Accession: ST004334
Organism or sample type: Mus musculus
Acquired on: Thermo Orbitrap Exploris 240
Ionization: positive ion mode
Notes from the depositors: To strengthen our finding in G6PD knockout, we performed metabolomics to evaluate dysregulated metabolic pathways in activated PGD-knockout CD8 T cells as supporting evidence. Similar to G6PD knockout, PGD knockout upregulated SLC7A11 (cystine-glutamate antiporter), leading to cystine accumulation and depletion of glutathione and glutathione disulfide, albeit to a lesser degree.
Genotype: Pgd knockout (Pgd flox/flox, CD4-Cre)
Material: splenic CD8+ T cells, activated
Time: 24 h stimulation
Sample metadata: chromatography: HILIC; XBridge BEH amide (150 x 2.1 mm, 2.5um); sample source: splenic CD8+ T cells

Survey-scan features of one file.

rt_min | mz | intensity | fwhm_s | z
13.73 | 294.059 | 4.6e5 | 7 | -
13.73 | 580.992 | 3.3e5 | 9 | 1
13.73 | 605.980 | 3.0e5 | 7 | 1
13.73 | 299.014 | 2.7e5 | 8 | -
13.73 | 488.009 | 1.7e5 | 9 | 1
13.73 | 678.969 | 1.5e5 | 7 | 1
13.73 | 327.596 | 1.5e5 | 7 | -
13.73 | 307.083 | 1.4e5 | 4 | -
13.73 | 529.972 | 1.3e5 | 7 | 1
13.73 | 294.938 | 1.2e5 | 9 | -
13.73 | 529.985 | 1.2e5 | 8 | 1
13.73 | 744.083 | 1.1e5 | 7 | 1
13.73 | 627.949 | 8.5e4 | 7 | 1
13.73 | 487.006 | 7.8e4 | 7 | -
13.73 | 414.896 | 6.2e4 | 10 | -
13.73 | 449.077 | 6.1e4 | 10 | -
13.73 | 767.056 | 5.8e4 | 6 | -
13.73 | 296.065 | 5.5e4 | 6 | -
13.73 | 392.915 | 4.7e4 | 7 | -
13.73 | 322.089 | 4.4e4 | 7 | -
13.73 | 161.044 | 4.2e4 | 7 | -
13.73 | 725.925 | 4.2e4 | 7 | -
13.73 | 200.031 | 4.2e4 | 7 | -
13.73 | 353.920 | 3.9e4 | 18 | -
13.73 | 546.999 | 3.9e4 | 7 | -
13.73 | 237.978 | 3.7e4 | 10 | -
13.73 | 589.009 | 3.6e4 | 8 | -
13.73 | 284.080 | 3.6e4 | 18 | -
13.73 | 298.052 | 3.3e4 | 7 | -
13.75 | 243.027 | 3.9e5 | 22 | 1
13.75 | 669.079 | 2.8e5 | 7 | 1
13.75 | 261.036 | 1.3e5 | 7 | -
13.75 | 225.016 | 1.3e5 | 7 | -
13.75 | 278.063 | 7.6e4 | 7 | -
13.75 | 127.039 | 7.1e4 | 7 | -
13.75 | 674.073 | 5.2e4 | 6 | -
13.75 | 703.957 | 5.1e4 | 6 | -
13.75 | 311.136 | 4.5e4 | 18 | -
13.75 | 222.001 | 3.2e4 | 12 | -
13.78 | 234.087 | 2.8e5 | 6 | 1
13.78 | 322.993 | 2.8e5 | 9 | 1
13.78 | 341.003 | 1.9e5 | 7 | -
13.78 | 360.150 | 1.5e5 | 9 | 1
13.78 | 468.122 | 9.2e4 | 10 | -
13.78 | 339.108 | 9.2e4 | 6 | -
13.78 | 444.031 | 7.8e4 | 7 | -
13.78 | 186.052 | 6.9e4 | 7 | -
13.78 | 290.082 | 4.8e4 | 6 | -
13.78 | 582.953 | 4.7e4 | 6 | -
13.78 | 343.010 | 4.2e4 | 6 | -
13.78 | 523.971 | 3.8e4 | 6 | -
13.80 | 484.976 | 6.1e5 | 9 | 1
13.80 | 291.130 | 8.6e4 | 6 | -
13.80 | 195.126 | 8.3e4 | 7 | -
13.80 | 248.035 | 6.1e4 | 10 | -
13.80 | 199.169 | 5.3e4 | 93 | -
13.80 | 506.958 | 5.1e4 | 7 | 1
13.80 | 195.130 | 4.4e4 | 12 | -
13.80 | 272.071 | 4.3e4 | 9 | -
13.80 | 505.003 | 4.1e4 | 7 | -
13.82 | 483.992 | 4.5e5 | 8 | 1
13.82 | 290.123 | 1.9e5 | 50 | -
13.85 | 229.118 | 2.9e5 | 8 | 1
13.88 | 523.998 | 1.8e5 | 12 | 1
13.88 | 164.008 | 1.1e5 | 8 | -
13.88 | 195.117 | 4.7e4 | 75 | -
13.88 | 239.142 | 3.2e4 | 28 | -
13.90 | 147.022 | 6.3e4 | 43 | -
13.93 | 123.055 | 1.3e5 | 7 | -
13.93 | 163.075 | 6.2e4 | 123 | -
13.93 | 302.946 | 5.0e4 | 16 | -
13.93 | 125.071 | 4.4e4 | 15 | -
13.95 | 278.910 | 4.0e4 | 37 | -
13.98 | 134.117 | 3.3e5 | 29 | 1
13.98 | 226.122 | 9.2e4 | 61 | 1
13.98 | 174.087 | 7.9e4 | 56 | -
13.98 | 213.123 | 6.3e4 | 10 | -
13.98 | 420.332 | 4.5e4 | 23 | -
13.98 | 425.044 | 4.3e4 | 11 | -
13.98 | 180.086 | 3.7e4 | 39 | -
14.00 | 212.149 | 1.8e5 | 19 | -
14.00 | 277.032 | 1.4e5 | 14 | -
14.00 | 177.112 | 1.3e5 | 23 | -
14.00 | 168.123 | 1.2e5 | 56 | -
14.00 | 337.142 | 9.2e4 | 42 | -
14.00 | 310.176 | 6.7e4 | 8 | -
14.00 | 152.100 | 6.7e4 | 61 | -
14.00 | 152.128 | 5.6e4 | 43 | -
14.00 | 326.014 | 5.4e4 | 13 | -
14.00 | 186.058 | 4.9e4 | 50 | -
14.00 | 207.159 | 4.8e4 | 21 | -
14.00 | 212.128 | 4.4e4 | 26 | -
14.00 | 625.738 | 3.8e4 | 14 | -
14.00 | 191.164 | 3.6e4 | 18 | -
14.00 | 172.152 | 3.5e4 | 23 | -
14.00 | 192.138 | 3.3e4 | 18 | -
14.00 | 204.134 | 3.2e4 | 11 | -
14.02 | 367.139 | 5.5e5 | 7 | 1
14.02 | 133.086 | 3.8e5 | 110 | 1
14.02 | 366.053 | 2.4e5 | 10 | -
14.02 | 185.071 | 1.9e5 | 10 | -
14.02 | 340.028 | 1.6e5 | 13 | -
14.02 | 342.017 | 1.6e5 | 11 | -
14.02 | 304.098 | 1.5e5 | 7 | -
14.02 | 263.050 | 1.5e5 | 11 | -
14.02 | 304.032 | 1.4e5 | 11 | -
14.02 | 125.000 | 1.4e5 | 8 | -
14.02 | 173.078 | 1.3e5 | 46 | -
14.02 | 135.101 | 1.2e5 | 18 | -
14.02 | 199.180 | 9.7e4 | 84 | -
14.02 | 242.126 | 6.9e4 | 8 | -
14.02 | 237.196 | 6.6e4 | 76 | -
14.02 | 149.023 | 5.4e4 | 88 | -
14.02 | 283.122 | 5.2e4 | 85 | -
14.02 | 372.124 | 4.3e4 | 10 | -
14.02 | 222.029 | 3.8e4 | 10 | -
14.02 | 308.185 | 3.7e4 | 90 | -
14.02 | 172.096 | 3.6e4 | 57 | -
14.02 | 388.035 | 3.3e4 | 13 | -
14.02 | 240.925 | 3.3e4 | 37 | -
14.02 | 421.983 | 3.3e4 | 13 | -
14.05 | 227.660 | 1.4e5 | 8 | -
14.05 | 634.744 | 8.9e4 | 13 | 2
14.05 | 235.634 | 7.5e4 | 8 | -
14.05 | 363.999 | 6.5e4 | 11 | -
14.05 | 196.154 | 6.4e4 | 20 | -
14.05 | 279.159 | 6.4e4 | 56 | -
14.05 | 210.899 | 5.9e4 | 16 | -
14.05 | 132.964 | 5.6e4 | 59 | -
14.05 | 382.075 | 5.6e4 | 10 | -
14.05 | 364.064 | 4.6e4 | 13 | -
14.05 | 251.185 | 4.6e4 | 53 | -
14.05 | 406.111 | 4.4e4 | 10 | -
14.05 | 487.098 | 3.9e4 | 7 | -
14.05 | 427.106 | 3.7e4 | 6 | -
14.07 | 202.078 | 5.9e5 | 37 | -
14.07 | 349.001 | 1.1e5 | 16 | -
14.07 | 273.130 | 1.0e5 | 15 | -
14.07 | 227.658 | 8.3e4 | 13 | -
14.07 | 221.897 | 7.8e4 | 48 | -
14.07 | 184.085 | 6.7e4 | 10 | -
14.07 | 212.897 | 4.9e4 | 14 | -
14.07 | 266.105 | 4.1e4 | 18 | -
14.07 | 300.645 | 3.7e4 | 16 | -
14.07 | 193.144 | 3.6e4 | 21 | -
14.09 | 163.133 | 1.9e5 | 270 | -
14.09 | 237.911 | 9.7e4 | 53 | -
14.09 | 219.899 | 8.3e4 | 45 | -
14.09 | 149.013 | 5.4e4 | 34 | -
14.09 | 624.236 | 5.3e4 | 43 | -
14.09 | 186.160 | 5.1e4 | 15 | -
14.09 | 189.057 | 3.6e4 | 43 | -
14.12 | 315.152 | 6.0e5 | 7 | 1
14.12 | 284.207 | 1.3e5 | 30 | 1
14.12 | 288.253 | 8.3e4 | 50 | -
14.12 | 382.200 | 6.3e4 | 16 | -
14.12 | 304.175 | 4.9e4 | 49 | -
14.14 | 240.180 | 2.3e5 | 28 | 1
14.14 | 130.966 | 1.2e5 | 67 | -
14.14 | 222.979 | 4.3e4 | 32 | -
14.14 | 436.342 | 4.0e4 | 18 | -
14.14 | 328.233 | 3.9e4 | 23 | -
14.14 | 409.200 | 3.4e4 | 20 | -
14.17 | 233.915 | 5.0e5 | 92 | -
14.17 | 171.149 | 3.2e5 | 222 | -
14.17 | 391.284 | 2.6e5 | 94 | 1
14.17 | 240.990 | 6.6e4 | 30 | -
14.17 | 247.140 | 4.0e4 | 8 | -
14.17 | 304.124 | 3.6e4 | 27 | -
14.17 | 324.845 | 3.5e4 | 50 | -
14.20 | 235.913 | 4.5e5 | 72 | -
14.20 | 156.102 | 4.5e4 | 10 | -
14.28 | 132.066 | 3.1e5 | 28 | -
14.28 | 177.123 | 5.0e4 | 19 | -
14.31 | 200.998 | 1.5e5 | 50 | -
14.31 | 176.961 | 8.7e4 | 35 | -
14.31 | 142.948 | 8.4e4 | 35 | -
14.31 | 198.943 | 4.5e4 | 32 | -
14.31 | 340.931 | 3.5e4 | 35 | -
14.34 | 223.045 | 1.1e5 | 32 | -
14.34 | 254.938 | 3.6e4 | 38 | -
14.37 | 157.083 | 7.3e4 | 41 | -
14.43 | 170.092 | 3.6e5 | 25 | -
14.43 | 295.150 | 3.5e5 | 9 | 1
14.43 | 164.128 | 1.4e5 | 47 | -
14.46 | 337.172 | 3.2e5 | 7 | 1
14.46 | 124.087 | 3.8e4 | 38 | -
14.49 | 158.922 | 8.0e4 | 11 | -
14.49 | 294.855 | 5.0e4 | 10 | -
14.49 | 273.130 | 3.6e4 | 10 | -
14.52 | 522.202 | 7.3e4 | 10 | 1
14.52 | 304.161 | 5.8e4 | 8 | -
14.52 | 131.118 | 4.9e4 | 44 | -
14.52 | 375.098 | 4.0e4 | 17 | -
14.52 | 252.873 | 3.7e4 | 12 | -
14.56 | 310.829 | 7.4e4 | 35 | -
14.63 | 178.873 | 5.5e5 | 8 | -
14.63 | 212.852 | 5.1e5 | 10 | -
14.63 | 160.901 | 3.2e5 | 12 | -
14.63 | 234.082 | 1.8e5 | 8 | -
14.63 | 348.784 | 4.8e4 | 36 | -
14.66 | 250.808 | 2.3e5 | 9 | -
14.66 | 173.057 | 1.8e5 | 34 | -
14.66 | 162.009 | 1.5e5 | 67 | -
14.66 | 250.941 | 1.2e5 | 72 | -
14.72 | 252.939 | 1.1e5 | 73 | -
14.74 | 388.720 | 9.7e4 | 30 | -
14.77 | 202.078 | 5.9e5 | 16 | -
14.77 | 234.917 | 5.1e5 | 8 | -
14.77 | 138.938 | 4.3e5 | 8 | -
14.77 | 234.082 | 3.5e5 | 8 | -
14.77 | 235.077 | 2.7e5 | 12 | -
14.77 | 176.892 | 5.5e4 | 31 | -
14.77 | 176.879 | 4.8e4 | 5 | -
14.80 | 202.155 | 2.4e5 | 29 | 1
14.80 | 390.718 | 3.9e4 | 31 | -
14.82 | 176.869 | 6.1e4 | 21 | -
14.84 | 136.939 | 1.3e5 | 12 | -
14.84 | 190.055 | 6.9e4 | 30 | -
14.84 | 233.072 | 3.7e4 | 18 | -
14.87 | 146.980 | 2.5e5 | 21 | -
14.87 | 222.029 | 4.8e4 | 29 | -
14.87 | 233.086 | 3.6e4 | 30 | -
14.89 | 144.982 | 5.5e5 | 21 | -
14.89 | 678.655 | 8.5e4 | 21 | -
14.89 | 516.698 | 4.5e4 | 24 | -
14.89 | 136.943 | 3.3e4 | 27 | -
14.92 | 365.157 | 6.6e5 | 39 | 1
14.92 | 399.144 | 1.8e5 | 13 | 1
14.92 | 350.764 | 8.3e4 | 21 | -
14.92 | 191.050 | 8.2e4 | 30 | -
14.92 | 450.720 | 5.6e4 | 20 | -
14.92 | 330.819 | 5.3e4 | 19 | -
14.92 | 612.677 | 4.6e4 | 20 | -
14.94 | 250.808 | 3.8e5 | 22 | -
14.94 | 638.701 | 1.6e5 | 21 | 1
14.94 | 306.774 | 1.3e5 | 32 | -
14.94 | 416.742 | 1.0e5 | 24 | -
14.94 | 514.700 | 9.2e4 | 24 | -
14.94 | 838.613 | 5.4e4 | 18 | -
14.94 | 312.808 | 4.1e4 | 21 | -
14.94 | 412.764 | 4.0e4 | 22 | -
14.94 | 712.633 | 3.7e4 | 18 | -
14.94 | 614.656 | 3.6e4 | 20 | -
14.94 | 410.187 | 3.6e4 | 35 | -
14.96 | 376.788 | 3.3e5 | 21 | 1
14.96 | 476.744 | 2.7e5 | 19 | 1
14.96 | 214.850 | 2.1e5 | 25 | -
14.96 | 576.700 | 1.5e5 | 19 | 1
14.96 | 676.657 | 1.5e5 | 21 | 1
14.96 | 278.829 | 1.0e5 | 19 | -
14.96 | 252.806 | 9.8e4 | 26 | -
14.96 | 272.017 | 8.0e4 | 48 | -
14.96 | 550.676 | 6.0e4 | 28 | -
14.96 | 274.852 | 5.8e4 | 19 | -
14.96 | 138.919 | 4.5e4 | 22 | -
14.96 | 738.657 | 4.2e4 | 16 | -
14.96 | 840.611 | 4.1e4 | 18 | -
14.96 | 338.832 | 3.7e4 | 19 | -
14.96 | 650.633 | 3.7e4 | 21 | -
14.96 | 740.655 | 3.6e4 | 15 | -
14.96 | 334.892 | 3.2e4 | 19 | -
14.96 | 538.744 | 3.2e4 | 16 | -
14.99 | 276.832 | 3.8e5 | 19 | -
14.99 | 234.840 | 2.8e5 | 22 | -
14.99 | 414.744 | 2.5e5 | 24 | -
14.99 | 236.915 | 2.0e5 | 20 | -
14.99 | 180.871 | 1.6e5 | 22 | -
14.99 | 370.754 | 1.1e5 | 28 | -
14.99 | 429.240 | 5.8e4 | 39 | -
14.99 | 776.613 | 5.5e4 | 21 | -
14.99 | 201.088 | 4.8e4 | 26 | -
14.99 | 367.155 | 4.3e4 | 36 | -
14.99 | 372.752 | 4.2e4 | 26 | -
14.99 | 308.772 | 4.2e4 | 30 | -
14.99 | 876.569 | 4.1e4 | 16 | -
15.01 | 122.096 | 2.8e5 | 38 | -
15.01 | 453.209 | 5.9e4 | 35 | 1
15.01 | 778.611 | 4.0e4 | 18 | -
15.01 | 318.784 | 3.7e4 | 25 | -
15.03 | 132.102 | 3.9e5 | 24 | -
15.03 | 127.123 | 6.9e4 | 29 | -
15.03 | 176.881 | 3.9e4 | 17 | -
15.05 | 202.078 | 6.1e5 | 16 | -
15.05 | 162.899 | 4.4e5 | 6 | -
15.05 | 176.870 | 8.0e4 | 11 | -
15.05 | 123.055 | 5.0e4 | 7 | -
15.07 | 217.105 | 5.1e5 | 5 | -
15.07 | 409.183 | 1.9e5 | 38 | -
15.07 | 660.683 | 7.2e4 | 11 | -
15.07 | 460.770 | 7.0e4 | 10 | -
15.07 | 622.727 | 6.5e4 | 11 | -
15.07 | 360.814 | 6.2e4 | 9 | -
15.07 | 560.726 | 5.1e4 | 10 | -
15.07 | 176.892 | 4.4e4 | 8 | -
15.07 | 233.071 | 3.5e4 | 32 | -
15.07 | 662.681 | 3.5e4 | 14 | -
15.07 | 760.639 | 3.3e4 | 16 | -
15.09 | 144.927 | 5.0e5 | 4 | -
15.09 | 398.770 | 1.6e5 | 8 | -
15.09 | 290.800 | 7.1e4 | 8 | -
15.09 | 400.768 | 5.3e4 | 8 | -
15.09 | 498.726 | 5.0e4 | 8 | -
15.09 | 372.746 | 3.5e4 | 7 | -
15.11 | 298.814 | 6.1e5 | 8 | 1
15.11 | 234.834 | 1.8e5 | 7 | -
15.11 | 354.780 | 1.0e5 | 7 | -
15.11 | 314.845 | 4.6e4 | 10 | -
15.11 | 258.878 | 3.4e4 | 11 | -
15.13 | 196.878 | 5.2e5 | 10 | -
15.13 | 120.966 | 4.1e5 | 5 | -
15.13 | 382.796 | 1.6e5 | 7 | -
15.13 | 338.806 | 1.4e5 | 6 | -
15.13 | 420.751 | 5.5e4 | 6 | -
15.13 | 198.876 | 4.8e4 | 10 | -
15.13 | 384.793 | 4.4e4 | 7 | -
15.13 | 356.772 | 4.3e4 | 7 | -
15.13 | 482.752 | 4.0e4 | 6 | -
15.15 | 184.920 | 6.7e5 | 4 | -
15.15 | 146.925 | 2.8e5 | 4 | -
15.15 | 158.922 | 1.8e5 | 10 | -
15.15 | 284.838 | 1.6e5 | 7 | -
15.15 | 404.777 | 1.1e5 | 6 | -
15.15 | 274.826 | 8.6e4 | 7 | -
15.15 | 380.816 | 3.5e4 | 7 | -
15.15 | 466.778 | 3.3e4 | 7 | -
15.15 | 406.775 | 3.2e4 | 6 | -
15.17 | 322.832 | 3.0e5 | 7 | -
15.17 | 218.860 | 2.1e5 | 7 | -
15.17 | 366.821 | 1.3e5 | 7 | -
15.17 | 202.891 | 1.3e5 | 8 | -
15.17 | 258.852 | 1.3e5 | 7 | -
15.17 | 298.871 | 8.7e4 | 8 | -
15.17 | 340.798 | 5.1e4 | 7 | -
15.17 | 324.830 | 4.1e4 | 7 | -
15.19 | 258.936 | 4.1e5 | 11 | -
15.19 | 388.804 | 2.3e5 | 7 | -
15.19 | 364.842 | 8.7e4 | 8 | -
15.19 | 428.796 | 8.0e4 | 7 | -
15.19 | 242.904 | 7.0e4 | 11 | -
15.19 | 390.802 | 4.4e4 | 7 | -
15.19 | 298.844 | 3.4e4 | 7 | -
15.19 | 278.881 | 3.4e4 | 9 | -
15.19 | 472.786 | 3.3e4 | 8 | -
15.21 | 180.904 | 6.8e5 | 11 | -
15.21 | 306.858 | 5.9e5 | 6 | -
15.21 | 372.830 | 4.1e5 | 7 | -
15.21 | 202.886 | 3.0e5 | 9 | -
15.21 | 412.822 | 1.5e5 | 6 | -
15.21 | 308.856 | 6.1e4 | 7 | -
15.21 | 494.768 | 5.5e4 | 6 | -
15.21 | 374.828 | 4.9e4 | 6 | -
15.21 | 324.824 | 4.1e4 | 9 | -
15.21 | 260.934 | 4.0e4 | 10 | -
15.21 | 364.816 | 4.0e4 | 6 | -
15.23 | 300.946 | 6.3e5 | 11 | 1
15.23 | 282.897 | 3.1e5 | 9 | -
15.23 | 242.878 | 2.5e5 | 9 | -
15.23 | 350.848 | 2.2e5 | 9 | -
15.23 | 224.912 | 1.1e5 | 8 | -
15.23 | 478.794 | 8.8e4 | 6 | -
15.23 | 388.861 | 5.7e4 | 7 | -
15.23 | 348.843 | 5.1e4 | 7 | -
15.23 | 284.895 | 3.3e4 | 8 | -
15.24 | 356.856 | 7.0e5 | 8 | 1
15.24 | 324.907 | 2.9e5 | 10 | -
15.24 | 396.848 | 2.4e5 | 8 | -
15.24 | 364.900 | 1.2e5 | 9 | -
15.24 | 186.918 | 1.0e5 | 10 | -
15.24 | 456.812 | 6.4e4 | 8 | -
15.24 | 328.866 | 3.9e4 | 10 | -
15.26 | 146.925 | 6.6e5 | 11 | -
15.26 | 348.869 | 2.3e5 | 12 | -
15.26 | 382.949 | 1.9e5 | 11 | -
15.26 | 282.871 | 1.3e5 | 9 | -
15.26 | 430.872 | 1.3e5 | 13 | -
15.26 | 144.931 | 8.7e4 | 12 | -
15.26 | 220.896 | 5.6e4 | 7 | -
15.26 | 434.830 | 5.4e4 | 6 | -
15.26 | 168.949 | 4.2e4 | 6 | -
15.26 | 470.864 | 3.9e4 | 7 | -
15.26 | 518.812 | 3.9e4 | 7 | -
15.28 | 334.874 | 6.8e5 | 9 | -
15.28 | 406.911 | 1.7e5 | 18 | -
15.28 | 418.856 | 1.7e5 | 9 | -
15.28 | 372.887 | 1.6e5 | 10 | -
15.28 | 179.035 | 1.4e5 | 6 | -
15.28 | 312.892 | 1.1e5 | 9 | -
15.28 | 145.930 | 6.1e4 | 11 | -
15.28 | 267.918 | 5.6e4 | 9 | -
15.28 | 181.033 | 5.5e4 | 5 | -
15.28 | 446.903 | 4.6e4 | 8 | -
15.28 | 564.840 | 3.9e4 | 4 | -
15.28 | 648.822 | 3.9e4 | 6 | -
15.28 | 429.847 | 3.8e4 | 4 | -
15.28 | 476.814 | 3.2e4 | 6 | -
15.29 | 186.913 | 7.0e5 | 19 | -
15.29 | 226.931 | 3.7e5 | 12 | -
15.29 | 438.859 | 2.7e5 | 11 | -
15.29 | 380.875 | 2.7e5 | 11 | -
